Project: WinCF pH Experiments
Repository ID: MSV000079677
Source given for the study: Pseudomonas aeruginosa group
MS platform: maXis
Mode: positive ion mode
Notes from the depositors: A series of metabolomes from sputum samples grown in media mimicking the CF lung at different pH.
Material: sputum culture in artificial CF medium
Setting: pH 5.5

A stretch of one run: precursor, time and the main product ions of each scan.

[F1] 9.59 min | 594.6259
<mz_values>98.103 107.072 112.088 121.105 131.117 155.101 165.105 184.086 211.169 247.231 252.262 254.280 256.261 264.267 264.309 265.273 266.328 267.286 282.280 282.320 286.312 287.305 293.300 355.079 480.518 536.588 536.646 591.577</mz_values>
<intensity_values>11 12 12 14 12 13 11 13 12 13 22 21 15 100 12 16 12 16 22 20 11 11 11 13 17 12 14 12</intensity_values>

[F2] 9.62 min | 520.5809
<mz_values>120.080 124.091 141.069 156.017 212.232 242.252 264.278 270.324 271.332 282.316 308.339 322.669 329.042 387.124 450.325 464.528 480.511 481.530 482.517 483.522 506.543 506.573 511.603 518.434 518.474 518.527 518.568 520.581</mz_values>
<intensity_values>13 19 12 9 8 8 10 16 9 12 9 12 8 10 11 9 14 10 11 11 14 16 10 9 8 10 21 100</intensity_values>

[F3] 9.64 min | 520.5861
<mz_values>97.100 120.083 124.089 135.115 161.123 219.218 237.199 242.299 264.267 265.267 268.291 270.307 279.281 283.322 312.341 320.342 329.276 334.342 347.325 417.374 480.517 481.527 482.533 501.481 506.603 517.361 517.427 520.584</mz_values>
<intensity_values>12 13 12 10 9 15 10 12 12 10 11 12 11 12 10 11 11 10 11 10 22 15 25 10 9 10 11 100</intensity_values>

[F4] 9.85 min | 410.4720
<mz_values>112.084 112.130 123.118 135.112 151.146 157.068 158.183 174.123 184.077 186.227 187.218 200.203 242.284 244.256 254.283 266.159 268.333 270.306 276.872 302.850 312.241 314.292 341.325 348.698 370.234 381.467 408.368 410.472</mz_values>
<intensity_values>9 8 11 9 12 8 10 9 7 8 10 9 7 8 9 9 10 7 9 10 9 8 11 13 9 11 7 100</intensity_values>

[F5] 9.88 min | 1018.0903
<mz_values>112.090 144.121 223.012 248.202 349.002 397.325 421.152 421.286 456.153 475.808 480.508 481.305 482.528 483.527 484.541 510.561 532.582 536.567 539.656 540.086 599.534 602.355 602.516 617.564 640.606 728.576 738.519 947.133</mz_values>
<intensity_values>6 8 5 7 6 7 5 6 5 8 16 6 100 58 13 12 6 17 6 5 6 6 5 6 5 5 5 6</intensity_values>

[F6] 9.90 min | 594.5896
<mz_values>93.072 105.074 137.132 151.039 180.212 204.084 215.122 236.249 238.243 247.251 252.269 254.277 261.256 264.267 264.315 265.271 268.252 282.279 283.284 287.278 313.328 417.355 433.310 482.528 535.454 559.555 576.543 592.532</mz_values>
<intensity_values>7 7 7 8 7 8 7 8 8 7 25 9 9 100 10 14 7 30 11 8 9 7 7 9 8 7 10 11</intensity_values>

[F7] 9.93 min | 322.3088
<mz_values>95.085 97.051 103.060 111.083 113.046 153.115 159.115 163.081 167.996 175.114 189.128 191.995 194.055 207.935 229.169 238.092 253.068 261.131 266.140 269.259 277.130 280.180 281.146 282.160 303.134 320.170 320.198 322.313</mz_values>
<intensity_values>10 9 6 8 11 8 6 6 8 11 6 9 11 8 8 8 6 7 8 8 10 8 9 7 9 7 10 100</intensity_values>

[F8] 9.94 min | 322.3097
<mz_values>94.076 97.050 110.060 111.064 122.080 123.071 124.075 135.085 166.088 173.134 187.064 190.143 194.152 207.165 214.117 220.068 222.143 243.140 254.290 265.249 280.137 282.143 292.303 306.316 317.351 320.166 320.315 322.309</mz_values>
<intensity_values>8 7 8 8 9 8 9 7 12 7 8 6 10 6 9 6 8 7 6 6 6 7 7 6 6 7 7 100</intensity_values>

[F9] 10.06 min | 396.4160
<mz_values>102.091 109.096 123.112 148.112 149.130 163.077 168.085 172.129 172.163 200.196 202.211 214.211 214.249 215.216 228.268 235.212 245.187 256.253 284.296 285.297 292.341 317.918 324.322 337.703 380.319 385.359 394.342 396.418</mz_values>
<intensity_values>12 14 15 13 11 12 20 12 13 11 13 11 11 12 12 13 13 15 12 24 12 11 12 14 13 14 47 100</intensity_values>

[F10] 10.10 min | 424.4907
<mz_values>98.071 102.067 108.083 109.098 121.100 123.086 123.115 127.112 141.091 172.175 174.176 177.160 186.228 222.149 228.271 229.271 238.248 242.285 252.088 254.276 294.902 296.293 306.194 314.303 338.354 378.264 422.371 424.492</mz_values>
<intensity_values>8 7 8 7 8 7 7 9 7 7 7 6 7 7 7 8 8 8 7 7 8 10 6 7 10 9 10 100</intensity_values>

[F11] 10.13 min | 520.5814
<mz_values>97.045 109.108 113.135 133.082 155.129 268.302 270.278 272.285 284.303 315.178 352.399 372.173 395.466 405.422 425.435 429.104 464.524 466.023 477.829 481.381 492.562 502.449 505.465 506.574 517.513 518.510 518.594 520.582</mz_values>
<intensity_values>10 12 12 14 16 12 12 12 21 11 10 11 17 12 13 11 19 11 11 11 11 11 12 12 10 13 14 100</intensity_values>

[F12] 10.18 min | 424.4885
<mz_values>97.100 99.042 100.076 109.101 111.112 117.935 126.053 139.090 178.965 186.217 189.163 191.178 228.264 239.244 251.196 254.287 256.259 257.297 258.041 270.311 297.228 297.328 322.165 364.357 382.346 411.262 422.351 424.489</mz_values>
<intensity_values>9 9 8 12 15 9 7 7 10 12 7 8 8 8 8 10 7 7 6 7 10 7 8 7 8 7 9 100</intensity_values>

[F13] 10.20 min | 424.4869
<mz_values>100.074 106.065 121.100 123.120 137.135 139.149 165.124 170.194 177.067 179.178 183.103 186.223 195.068 215.266 228.268 254.290 263.227 265.237 282.320 283.190 296.321 310.068 332.044 351.389 362.342 422.183 422.383 424.491</mz_values>
<intensity_values>12 13 15 13 15 11 15 13 13 11 12 13 11 15 10 10 17 13 23 10 15 17 11 11 11 11 12 100</intensity_values>

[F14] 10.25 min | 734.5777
<mz_values>49.049 95.083 117.096 120.967 125.090 137.126 156.017 166.140 184.074 185.073 199.163 226.187 227.197 239.233 287.312 327.307 366.008 398.296 399.308 438.511 455.393 494.561 496.562 510.578 575.505 695.484 732.684 734.578</mz_values>
<intensity_values>6 6 7 6 7 6 7 7 100 9 5 7 6 6 6 7 6 7 10 13 7 6 6 9 7 6 7 8</intensity_values>

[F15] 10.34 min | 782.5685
<mz_values>94.066 126.069 139.146 146.983 154.162 184.073 185.077 231.111 239.241 242.920 251.290 258.286 387.259 431.086 438.494 493.430 494.530 524.581 577.578 599.506 601.498 623.572 667.468 683.529 683.580 723.487 780.824 782.560</mz_values>
<intensity_values>28 25 18 62 21 100 32 19 18 18 20 20 19 19 30 19 22 19 19 19 19 19 22 27 26 57 21 65</intensity_values>

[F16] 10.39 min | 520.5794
<mz_values>117.090 130.095 137.129 151.072 154.044 228.233 240.823 243.297 256.266 264.266 268.300 270.313 271.318 272.292 282.313 286.316 295.150 322.342 382.389 389.180 479.422 480.449 481.445 482.533 506.572 518.489 518.531 520.581</mz_values>
<intensity_values>10 10 11 10 10 11 11 11 14 15 23 17 12 13 23 11 10 18 13 11 22 10 13 21 12 17 14 100</intensity_values>

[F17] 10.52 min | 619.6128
<mz_values>90.045 116.084 132.121 134.107 139.170 193.028 205.141 212.167 228.969 254.318 256.288 261.263 263.307 266.332 279.244 287.193 315.100 333.106 490.328 494.658 495.602 500.509 521.305 522.324 575.539 576.570 617.658 619.610</mz_values>
<intensity_values>14 13 12 12 13 13 13 15 13 15 12 13 21 17 13 14 14 29 14 18 14 16 13 15 12 20 12 100</intensity_values>

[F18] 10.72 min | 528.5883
<mz_values>120.099 132.105 166.110 193.223 217.218 241.255 250.260 255.303 259.309 269.322 272.330 273.148 273.315 282.342 283.347 284.285 303.166 305.190 350.404 436.512 479.568 507.604 524.601 525.617 525.708 526.565 526.622 528.585</mz_values>
<intensity_values>15 28 19 14 17 15 14 22 14 27 15 17 21 14 16 26 18 17 17 16 15 27 14 83 22 15 44 100</intensity_values>

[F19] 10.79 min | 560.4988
<mz_values>124.098 163.118 166.094 177.107 180.115 182.110 221.222 253.111 264.268 270.270 273.022 278.246 284.296 352.325 369.369 389.293 396.286 412.409 427.345 448.323 459.154 484.689 498.430 522.582 557.581 558.511 558.558 560.502</mz_values>
<intensity_values>8 6 5 5 7 7 5 5 5 6 5 5 6 6 8 5 5 5 8 6 5 6 6 5 13 10 8 100</intensity_values>

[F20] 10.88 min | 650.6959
<mz_values>112.099 122.126 124.100 133.093 137.150 140.099 162.975 252.289 264.288 265.291 282.302 283.295 292.316 293.323 310.340 482.567 538.385 560.559 632.673 647.504 647.673</mz_values>
<intensity_values>4 4 5 6 5 4 4 9 100 12 17 6 6 5 4 6 5 4 6 5 7</intensity_values>

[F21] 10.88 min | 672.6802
<mz_values>54.985 136.079 140.092 145.036 181.145 191.179 211.111 211.218 213.199 263.205 264.282 265.286 270.201 282.306 293.296 349.231 443.487 495.786 502.545 503.553 511.691 521.553 521.586 560.534 560.643 625.717 669.656 672.681</mz_values>
<intensity_values>13 13 17 15 14 13 12 16 17 16 31 21 14 13 15 12 16 13 15 13 17 22 15 16 16 13 20 100</intensity_values>

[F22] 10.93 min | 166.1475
<mz_values>106.103 107.076 107.093 108.074 109.102 121.118 123.109 124.006 124.124 125.106 125.125 149.153 151.131</mz_values>
<intensity_values>22 6 12 17 17 14 8 14 100 9 9 11 8</intensity_values>

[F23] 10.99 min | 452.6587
<mz_values>187.094 238.218 352.171 406.231 410.820 437.804 439.820 448.198 450.431 452.658</mz_values>
<intensity_values>3 2 4 4 5 5 4 3 3 100</intensity_values>

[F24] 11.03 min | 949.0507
<mz_values>133.109 281.223 282.264 283.259 283.278 283.742 284.251 285.223 285.263 286.255 288.229 288.355 289.217 289.294 290.251 291.334 455.691 551.499 607.578 608.587 663.257 663.661 663.808 663.828 664.662 665.665 889.782 947.311</mz_values>
<intensity_values>9 10 10 10 10 10 10 12 10 10 10 11 32 12 16 10 11 16 34 13 11 100 13 12 71 27 9 10</intensity_values>

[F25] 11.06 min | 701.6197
<mz_values>79.045 104.139 107.088 121.007 124.125 125.033 150.179 166.140 171.794 184.128 185.124 185.146 187.204 239.303 241.291 291.270 332.357 395.461 405.267 429.212 561.703 607.618 685.622 686.633 687.665 699.771 699.872 701.609</mz_values>
<intensity_values>8 9 9 8 9 9 12 10 15 100 9 11 9 13 8 8 14 10 9 14 10 10 18 12 9 21 12 13</intensity_values>

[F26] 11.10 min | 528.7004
<mz_values>120.112 124.126 200.177 247.273 280.351 286.247 321.266 338.225 340.095 341.086 391.407 466.126 466.677 467.686 507.688 507.717 525.729 525.841 526.022 526.487 526.641 526.691 526.733 528.703</mz_values>
<intensity_values>9 11 15 11 10 12 10 10 13 14 10 9 15 15 21 15 69 19 13 9 15 38 22 100</intensity_values>

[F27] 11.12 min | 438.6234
<mz_values>95.113 111.151 122.104 124.119 125.132 127.112 141.143 151.134 156.139 161.177 163.118 164.158 166.151 185.025 191.121 222.225 223.225 242.116 254.220 281.183 320.895 327.330 372.340 381.278 420.440 422.448 434.443</mz_values>
<intensity_values>92 76 84 86 89 67 79 76 94 89 78 95 63 90 87 73 92 75 62 78 59 65 73 100 65 75 62</intensity_values>

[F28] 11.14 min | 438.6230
<mz_values>93.069 102.122 124.124 132.139 166.113 175.162 187.118 192.897 200.254 203.232 205.802 226.160 238.164 240.295 242.305 273.325 274.187 311.385 368.957 371.271 381.309 389.434</mz_values>
<intensity_values>57 57 57 59 73 99 51 55 82 53 43 46 48 100 61 57 61 67 76 55 47 57</intensity_values>

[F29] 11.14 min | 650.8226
<mz_values>96.946 110.133 121.121 133.128 174.201 177.165 204.197 235.859 262.325 264.710 269.330 282.261 283.356 337.288 366.380 374.326 421.350 466.658 482.678 483.705 495.662 602.688 630.893 632.800 647.821 648.775 648.816 648.913</mz_values>
<intensity_values>50 49 49 80 68 69 52 51 50 47 65 48 91 46 49 45 46 56 58 48 48 50 60 53 62 100 84 93</intensity_values>

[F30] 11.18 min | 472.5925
<mz_values>116.097 149.131 154.083 161.052 163.135 163.186 222.279 246.182 301.221 318.333 321.038 322.368 340.146 376.996 410.257 425.398 439.982 447.196 449.077 469.665 470.479 470.561 470.652</mz_values>
<intensity_values>18 18 18 13 14 14 16 11 13 14 13 11 15 15 17 11 11 12 13 53 100 17 36</intensity_values>

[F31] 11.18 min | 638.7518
<mz_values>125.154 135.156 143.117 147.154 158.151 193.133 195.166 236.287 247.303 264.327 265.330 278.335 282.339 283.331 300.356 357.311 363.334 367.308 384.424 385.406 482.246 482.285 497.656 500.578 510.680 602.723 603.711 620.715</mz_values>
<intensity_values>9 11 13 12 10 10 12 10 10 100 26 19 20 23 17 10 11 10 12 11 10 12 10 10 15 11 11 10</intensity_values>

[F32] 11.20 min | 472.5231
<mz_values>107.059 116.078 120.104 122.108 141.112 151.128 163.144 215.118 244.229 251.142 280.324 286.334 298.338 311.342 329.343 364.232 365.375 372.388 373.294 387.272 404.828 411.289 431.420 454.466 469.397 470.413 470.460 472.523</mz_values>
<intensity_values>5 5 4 4 4 4 4 5 5 4 4 4 4 4 4 4 4 5 5 4 3 4 4 4 4 19 5 100</intensity_values>

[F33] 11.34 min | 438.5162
<mz_values>102.103 124.097 135.017 143.177 149.035 153.139 158.169 175.084 184.219 200.220 224.277 226.277 228.262 242.280 242.305 243.275 254.204 254.305 268.334 284.326 295.837 298.351 299.352 312.369 336.394 402.430 403.791 438.516</mz_values>
<intensity_values>6 6 6 4 4 5 4 6 5 6 6 7 4 8 6 5 4 6 11 6 5 6 5 6 6 6 5 100</intensity_values>

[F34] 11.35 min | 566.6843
<mz_values>140.014 217.101 226.282 240.291 251.202 254.311 256.297 264.300 268.332 282.309 282.349 283.348 284.326 286.332 300.319 310.302 314.377 360.269 383.260 454.552 478.581 496.583 520.745 522.618 564.594 564.628 564.687 566.689</mz_values>
<intensity_values>20 16 16 36 19 23 19 29 44 31 100 28 58 26 15 16 16 16 15 19 34 16 19 18 18 25 19 32</intensity_values>

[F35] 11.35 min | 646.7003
<mz_values>97.089 111.089 177.126 185.119 207.142 241.240 262.299 263.165 264.294 265.299 272.184 282.320 284.316 285.329 299.318 346.288 368.370 376.441 445.467 467.681 467.784 512.661 552.212 601.653 623.061 643.675 644.686 646.699</mz_values>
<intensity_values>13 13 12 13 11 11 12 12 34 16 13 11 18 15 12 12 11 16 11 17 12 11 13 14 13 16 18 100</intensity_values>

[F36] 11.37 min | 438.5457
<mz_values>115.096 124.106 125.093 127.089 130.121 154.192 168.106 172.203 184.969 195.152 201.236 213.199 214.259 228.271 256.295 270.322 284.344 286.358 287.171 300.370 306.364 312.378 314.144 346.052 365.375 379.283 389.263 421.407</mz_values>
<intensity_values>56 59 55 77 64 67 54 71 57 55 49 53 60 100 47 55 57 61 52 46 75 48 47 54 48 47 78 72</intensity_values>

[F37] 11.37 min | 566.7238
<mz_values>109.123 111.140 114.155 124.128 125.115 135.136 155.035 185.139 211.242 219.913 256.309 264.311 270.324 272.100 284.344 285.350 298.337 309.344 507.673 510.658 523.671 524.666 548.630 563.628 564.094 564.645 564.714 566.722</mz_values>
<intensity_values>29 33 30 28 54 46 26 26 30 27 63 32 33 27 100 39 27 29 26 57 29 28 27 40 27 34 88 29</intensity_values>

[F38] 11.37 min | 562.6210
<mz_values>109.895 121.014 124.112 142.182 149.044 173.094 208.167 216.963 243.189 247.267 254.192 256.310 257.324 264.318 269.287 283.334 284.151 284.343 295.323 299.303 307.346 349.218 378.134 506.659 510.668 546.707 560.593 562.628</mz_values>
<intensity_values>13 14 15 12 13 13 13 12 15 12 18 22 17 15 13 14 20 12 15 14 15 13 16 13 30 15 21 100</intensity_values>

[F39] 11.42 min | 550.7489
<mz_values>97.114 107.111 151.185 201.137 208.954 213.170 220.155 265.182 282.350 283.350 296.367 309.325 311.377 395.467 415.343 492.682 493.688 500.203 504.651 506.707 510.704 511.706 532.731 534.694 534.731 536.724 548.740</mz_values>
<intensity_values>23 30 22 24 20 20 23 23 71 31 27 22 29 21 20 100 56 21 23 40 46 30 22 34 34 29 28</intensity_values>

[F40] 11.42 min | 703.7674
<mz_values>124.124 125.036 133.128 166.143 184.125 185.125 195.182 205.163 255.289 283.347 319.308 356.154 359.136 361.369 400.448 403.345 403.477 419.368 466.651 467.664 508.781 510.693 564.629 566.624 646.775 700.803 700.855 701.822</mz_values>
<intensity_values>15 14 20 13 100 27 15 13 15 16 13 15 15 13 20 14 14 13 13 21 15 19 14 14 13 14 22 13</intensity_values>

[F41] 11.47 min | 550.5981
<mz_values>250.253 252.266 253.275 254.287 256.262 264.270 265.271 268.298 270.280 278.283 279.296 282.279 282.315 283.277 283.318 284.293 311.290 464.528 492.553 493.552 506.582 510.564 511.555 532.551 534.564 548.579</mz_values>
<intensity_values>8 13 5 10 9 100 20 4 5 10 5 21 13 8 5 5 7 8 9 7 4 9 4 5 5 4</intensity_values>

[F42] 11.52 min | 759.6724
<mz_values>162.999 164.047 177.116 184.073 185.079 241.194 264.279 279.220 313.285 466.527 467.542 480.555 481.463 482.518 483.529 484.573 492.513 510.553 520.519 522.598 543.618 641.539 642.501 655.378 744.779 756.654 757.678 759.672</mz_values>
<intensity_values>10 9 9 100 21 9 9 9 9 16 9 12 9 44 28 10 9 14 11 25 10 9 12 15 9 11 20 24</intensity_values>

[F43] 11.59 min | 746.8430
<mz_values>148.978 161.072 178.848 184.073 232.121 243.139 245.146 269.135 298.280 306.288 339.283 340.287 431.408 452.323 463.206 465.382 466.532 467.538 470.547 480.560 510.569 511.555 619.545 660.628 731.697 744.604 744.827 746.847</mz_values>
<intensity_values>21 15 12 46 13 15 15 11 13 13 11 12 12 17 12 18 100 26 12 15 16 17 13 12 16 13 29 16</intensity_values>

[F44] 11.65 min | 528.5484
<mz_values>124.090 175.014 213.161 235.138 254.279 255.286 267.282 268.307 270.306 286.307 390.193 437.443 437.483 443.773 446.860 466.531 471.948 473.370 478.030 481.322 512.269 520.023 525.586 525.718 526.407 526.534 526.580 528.544</mz_values>
<intensity_values>9 8 8 11 17 10 9 9 9 10 9 8 11 11 9 9 8 9 9 9 8 10 78 8 8 29 46 100</intensity_values>

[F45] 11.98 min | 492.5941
<mz_values>118.101 124.097 165.128 195.138 240.289 242.264 254.262 254.308 256.298 268.331 270.340 272.321 282.333 284.330 286.332 309.371 338.366 365.327 417.263 477.736 478.579 489.425 489.491 490.398 490.554 490.589 490.662 492.594</mz_values>
<intensity_values>6 12 6 8 7 5 7 17 7 12 11 7 8 8 7 5 5 8 5 5 10 5 5 6 6 8 6 100</intensity_values>

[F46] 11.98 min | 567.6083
<mz_values>236.258 252.294 253.297 264.291 265.293 266.303 282.305 282.341 283.305 283.344 284.321 292.327 492.576 510.601 511.611 520.635 548.600</mz_values>
<intensity_values>5 23 5 100 19 6 22 37 5 15 11 5 5 6 8 4 5</intensity_values>

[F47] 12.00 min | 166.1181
<mz_values>65.995 95.075 107.073 108.071 109.094 111.071 122.103 123.100 124.102 125.107 127.149 149.112 150.084</mz_values>
<intensity_values>6 5 13 9 8 8 6 10 100 17 6 8 4</intensity_values>

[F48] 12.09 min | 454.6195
<mz_values>123.111 123.146 124.119 139.106 149.170 167.190 181.996 190.131 200.249 224.105 283.195 311.977 326.282 392.765 424.520 452.987</mz_values>
<intensity_values>74 86 99 76 80 74 72 79 76 100 84 71 72 82 79 76</intensity_values>

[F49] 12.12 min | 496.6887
<mz_values>478.666 479.672 493.698 494.708 496.690</mz_values>
<intensity_values>13 6 8 100 73</intensity_values>

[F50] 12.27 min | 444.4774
<mz_values>103.055 110.080 110.109 135.144 139.045 168.004 171.110 226.079 233.090 264.252 328.198 345.219 377.195 397.249 425.409 434.505 440.806 441.332 444.475</mz_values>
<intensity_values>12 12 5 16 13 6 11 9 10 15 11 5 7 7 6 6 8 6 100</intensity_values>

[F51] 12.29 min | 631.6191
<mz_values>122.092 123.089 123.952 124.034 124.085 125.070 125.089 125.141 126.099 167.105 254.270 264.267 265.271 270.316 315.215 334.979 337.129 454.506 508.544 510.555 521.470 531.545 532.508 571.550 628.545 629.539 629.590 631.612</mz_values>
<intensity_values>9 18 9 12 100 26 11 10 9 13 8 22 8 8 10 9 10 8 18 9 8 8 10 9 8 8 14 10</intensity_values>
